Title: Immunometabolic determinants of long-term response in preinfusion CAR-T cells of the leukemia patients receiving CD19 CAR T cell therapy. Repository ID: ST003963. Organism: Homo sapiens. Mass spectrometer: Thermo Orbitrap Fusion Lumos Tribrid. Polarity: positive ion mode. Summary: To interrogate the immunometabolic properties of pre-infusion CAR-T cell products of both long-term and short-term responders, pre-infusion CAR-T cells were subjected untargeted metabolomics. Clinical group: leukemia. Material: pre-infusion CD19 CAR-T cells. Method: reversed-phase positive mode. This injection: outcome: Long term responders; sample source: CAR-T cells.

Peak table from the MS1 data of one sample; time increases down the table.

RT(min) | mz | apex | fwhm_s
3.69 | 109.101 | 4.4e5 | 24
3.70 | 131.052 | 3.2e5 | 9
3.73 | 177.956 | 2.8e5 | 71
3.73 | 124.059 | 1.8e5 | 28
3.74 | 446.121 | 9.3e5 | 182
3.74 | 141.066 | 8.7e5 | 21
3.74 | 114.055 | 5.9e5 | 8
3.76 | 137.132 | 1.3e6 | 20
3.76 | 113.034 | 8.8e5 | 9
3.76 | 124.039 | 6.8e5 | 8
3.76 | 130.050 | 6.3e5 | 6
3.76 | 125.036 | 6.2e5 | 3
3.77 | 140.071 | 1.7e5 | 20
3.79 | 283.048 | 3.9e5 | 18
3.79 | 376.096 | 2.1e5 | 14
3.79 | 270.975 | 1.7e5 | 64
3.80 | 301.059 | 8.0e5 | 132
3.81 | 129.055 | 2.0e5 | 26
3.83 | 130.050 | 7.1e5 | 3
3.83 | 107.950 | 3.4e5 | 111
3.84 | 113.034 | 8.0e5 | 6
3.84 | 371.079 | 4.5e5 | 134
3.86 | 268.978 | 1.1e6 | 137
3.86 | 127.039 | 8.1e5 | 30
3.86 | 269.978 | 2.3e5 | 31
3.87 | 213.923 | 3.0e5 | 21
3.89 | 137.132 | 1.2e6 | 11
3.90 | 134.987 | 3.6e5 | 74
3.91 | 135.945 | 1.3e6 | 29
3.91 | 163.940 | 1.1e6 | 71
3.91 | 124.039 | 7.7e5 | 26
3.91 | 125.002 | 1.7e5 | 5
3.92 | 113.034 | 8.3e5 | 15
3.93 | 125.036 | 7.4e5 | 13
3.93 | 127.039 | 7.3e5 | 5
3.93 | 114.055 | 5.4e5 | 13
3.93 | 131.052 | 3.3e5 | 4
3.93 | 178.284 | 3.0e5 | 4
3.94 | 577.126 | 1.8e5 | 30
3.95 | 122.096 | 9.7e5 | 72
